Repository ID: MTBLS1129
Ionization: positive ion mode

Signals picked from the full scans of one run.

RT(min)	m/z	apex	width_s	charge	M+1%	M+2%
3.60	733.828	4.1e3	2	2	83	-
3.60	471.915	4.1e3	1	3	71	-
3.61	716.055	1.1e4	3	1	56	-
3.61	859.251	1.1e4	3	1	20	-
3.61	273.955	4.4e3	6	-	-	-
3.61	633.845	5.9e3	2	2	81	-
3.62	217.104	5.4e3	2	-	-	-
3.62	295.048	4.6e3	2	-	-	-
3.62	149.059	1.5e4	2	1	10	-
3.62	199.131	6.7e3	1	-	-	-
3.63	861.436	9.9e3	3	3	153	-
3.63	525.251	4.6e3	2	-	-	-
3.63	524.846	4.3e3	2	-	-	-
3.63	646.324	2.6e4	2	2	114	-
3.63	656.060	6.5e3	2	2	47	-
3.63	525.051	5.2e3	3	-	-	-
3.63	312.151	5.2e3	2	-	-	-
3.63	655.811	4.3e3	2	2	118	-
3.65	788.678	1.7e4	2	2	147	-
3.65	638.936	5.1e3	2	-	-	-
3.65	639.134	4.5e3	1	-	-	-
3.65	921.900	5.3e3	3	-	-	-
3.65	671.109	4.5e3	2	-	-	-
3.65	922.097	4.5e3	3	-	-	-
3.66	768.262	5.9e3	2	3	91	-
3.66	768.419	5.2e3	3	2	57	-
3.66	670.861	5.2e3	3	2	47	-
3.66	921.711	4.0e3	2	-	-	-
3.66	768.764	4.0e3	3	-	-	-
3.68	884.883	2.8e4	2	-	-	-
3.68	884.480	2.7e4	2	1	20	-
3.68	737.736	2.0e4	2	-	-	-
3.68	885.078	1.9e4	2	-	-	-
3.68	885.284	9.2e3	3	-	-	-
3.68	743.555	6.2e3	3	3	117	-
3.68	892.067	5.5e3	2	-	-	-
3.68	892.467	5.2e3	2	-	-	-
3.68	744.058	4.9e3	2	-	-	-
3.68	764.410	4.1e3	2	-	-	-
3.68	737.237	2.8e4	2	3	112	-
3.68	737.064	1.2e4	2	1	45	-
3.68	743.729	8.0e3	2	-	-	-
3.68	892.269	6.2e3	2	-	-	-
3.69	257.975	4.5e3	2	-	-	-
3.69	416.351	1.4e4	2	1	28	-
3.69	273.951	4.4e3	4	-	-	-
3.70	782.559	4.1e3	5	-	-	-
3.71	272.933	9.2e3	35	-	-	-
3.72	218.151	6.3e3	9	-	-	-
3.72	126.991	5.0e3	63	-	-	-
3.72	814.837	4.3e3	2	-	-	-
3.72	537.676	4.2e3	2	3	69	-
3.73	818.780	7.3e3	2	3	125	-
3.73	814.637	4.2e3	2	-	-	-
3.74	255.945	1.4e4	17	-	-	-
3.74	273.951	4.3e3	5	-	-	-
3.75	337.225	1.7e4	2	1	25	-
3.75	177.950	5.2e3	3	-	-	-
3.76	891.031	4.0e3	2	-	-	-
3.76	837.452	5.8e3	2	-	-	-
3.76	837.652	5.4e3	2	-	-	-
3.77	236.999	5.7e3	43	-	-	-
3.77	837.257	4.8e3	2	-	-	-
3.77	853.261	3.8e3	2	-	-	-
3.77	921.686	1.3e4	3	1	21	-
3.77	773.166	7.0e3	3	2	63	-
3.77	918.683	6.6e3	2	-	-	-
3.77	756.747	4.7e3	3	-	-	-
3.77	853.657	4.3e3	2	-	-	-
3.77	747.214	3.9e3	2	-	-	-
3.77	926.075	3.9e3	2	-	-	-
3.78	914.694	2.5e4	2	-	-	-
3.78	913.691	2.2e4	3	-	-	-
3.78	768.239	2.1e4	2	-	-	-
3.78	768.071	1.5e4	2	3	123	-
3.78	921.885	1.4e4	2	-	-	-
3.78	768.570	1.4e4	2	-	-	-
3.78	279.092	8.3e3	41	-	-	-
3.78	918.484	7.4e3	2	-	-	-
3.78	765.577	6.9e3	3	2	52	-
3.78	773.159	6.3e3	2	2	70	-
3.78	767.909	6.2e3	2	1	76	-
3.78	658.493	6.1e3	2	-	-	-
3.78	922.284	5.6e3	2	-	-	-
3.78	765.404	5.6e3	3	3	130	-
3.78	653.211	5.5e3	2	-	-	-
3.78	658.920	5.2e3	2	-	-	-
3.78	765.910	4.8e3	2	-	-	-
3.78	946.706	4.6e3	2	-	-	-
3.78	772.909	4.5e3	3	2	148	-
3.78	921.276	4.3e3	2	-	-	-
3.78	653.074	3.9e3	3	-	-	-
3.78	653.498	3.8e3	2	-	-	-
3.78	921.474	1.0e4	2	1	35	-
3.78	922.086	8.7e3	2	-	-	-
3.78	658.638	7.0e3	3	-	-	-
3.78	658.777	6.4e3	3	-	-	-
3.78	918.880	4.7e3	3	-	-	-
3.78	653.359	4.1e3	3	-	-	-
3.79	385.147	1.4e4	2	-	-	-
3.79	929.265	4.1e3	3	-	-	-
3.80	686.573	7.8e3	3	-	-	-
3.80	572.481	7.4e3	2	-	-	-
3.80	686.976	7.1e3	2	-	-	-
3.80	572.314	6.2e3	2	3	79	-
3.80	686.371	5.1e3	2	-	-	-
3.82	204.174	5.7e3	2	-	-	-
3.82	257.979	4.2e3	7	-	-	-
3.83	844.248	8.0e3	2	-	-	-
3.83	844.453	7.1e3	2	-	-	-
3.83	844.051	6.5e3	3	-	-	-
3.83	177.954	5.3e3	44	-	-	-
3.83	844.656	4.1e3	2	-	-	-
3.83	676.798	5.3e3	2	2	73	-
3.83	872.223	5.2e3	2	-	-	-
3.83	315.178	4.0e3	4	-	-	-
3.84	679.527	4.1e3	3	3	64	-
3.84	807.642	1.4e4	3	-	-	-
3.84	807.438	1.3e4	2	1	22	-
3.84	892.990	1.2e4	3	2	62	-
3.84	807.834	1.1e4	3	-	-	-
3.84	893.243	9.7e3	3	-	-	-
3.84	808.040	7.1e3	3	-	-	-
3.84	815.024	6.7e3	2	-	-	-
3.84	815.234	6.5e3	2	-	-	-
3.84	815.433	6.4e3	3	-	-	-
3.84	465.214	6.1e3	2	1	29	-
3.84	807.236	5.3e3	2	1	81	-
3.84	679.355	4.6e3	2	3	102	-
3.84	815.634	4.5e3	2	-	-	-
3.85	758.567	7.9e3	24	-	-	-
3.85	893.744	4.0e3	2	-	-	-
3.85	785.040	4.1e3	3	3	142	-
3.86	257.975	4.1e3	7	-	-	-
3.86	867.061	5.7e3	3	-	-	-
3.86	866.663	4.9e3	3	-	-	-
3.86	867.270	4.3e3	3	-	-	-
3.87	866.866	5.9e3	3	-	-	-
3.89	714.718	6.9e3	2	3	97	-
3.89	231.907	7.1e3	21	-	-	-
3.91	884.480	4.9e3	2	3	80	-
3.91	931.490	4.9e3	3	3	183	-
3.92	699.129	1.7e4	2	2	51	-
3.92	698.878	1.1e4	2	2	122	-
3.92	708.613	5.8e3	2	-	-	-
3.92	663.609	5.4e3	3	-	-	-
3.92	708.369	5.0e3	2	2	102	-
3.92	783.414	4.8e3	2	-	-	-
3.92	663.865	4.5e3	2	-	-	-
3.93	655.553	9.2e3	2	-	-	-
3.93	818.942	8.9e3	2	2	70	-
3.93	655.759	6.3e3	2	-	-	-
3.93	782.562	5.9e3	20	-	-	-
3.93	666.355	5.0e3	1	-	-	-
3.93	567.096	4.8e3	2	-	-	-
3.93	655.954	4.3e3	2	-	-	-
3.93	666.606	4.2e3	2	-	-	-
3.93	626.935	4.2e3	2	-	-	-
3.93	663.353	4.0e3	3	-	-	-
3.93	655.355	9.5e3	3	-	-	-
3.93	819.190	9.0e3	2	-	-	-
3.93	819.434	6.2e3	2	-	-	-
3.93	655.155	5.8e3	2	-	-	-
3.93	818.694	4.9e3	3	1	63	-
3.94	760.581	1.9e4	23	-	-	-
3.94	399.769	7.4e3	25	-	-	-
3.94	784.580	4.1e3	22	-	-	-
3.95	218.151	6.1e3	15	-	-	-
3.95	787.601	5.1e3	17	-	-	-
3.97	257.979	4.2e3	3	-	-	-
3.99	786.597	1.0e4	23	-	-	-
4.01	231.904	6.0e3	3	-	-	-
4.01	412.777	4.4e3	25	-	-	-
4.01	241.978	2.4e4	2	-	-	-
4.01	188.920	1.4e4	1	-	-	-
4.01	280.098	1.0e4	2	-	-	-
4.01	231.908	8.4e3	19	-	-	-
4.01	273.955	6.8e3	22	-	-	-
4.03	567.762	4.9e3	2	-	-	-
4.03	558.957	4.7e3	1	-	-	-
4.03	694.188	4.3e3	2	-	-	-
4.03	568.756	5.6e3	2	-	-	-
4.03	568.953	4.5e3	2	-	-	-
4.03	706.435	4.1e3	2	-	-	-
4.04	568.555	4.4e3	2	-	-	-
4.04	576.372	4.1e3	2	-	-	-
4.04	577.554	8.0e3	2	-	-	-
4.04	578.548	5.9e3	2	-	-	-
4.04	576.568	5.7e3	2	-	-	-
4.04	577.357	5.4e3	2	-	-	-
4.04	717.440	4.3e3	2	-	-	-
4.04	578.351	4.2e3	2	-	-	-
4.04	717.689	4.1e3	2	1	61	-
4.04	578.754	4.1e3	2	-	-	-
4.05	586.363	9.0e3	2	-	-	-
4.05	585.371	7.9e3	2	-	-	-
4.05	586.159	7.0e3	3	-	-	-
4.05	586.563	6.6e3	2	-	-	-
4.05	727.206	5.4e3	2	2	50	-
4.05	587.157	4.3e3	2	-	-	-
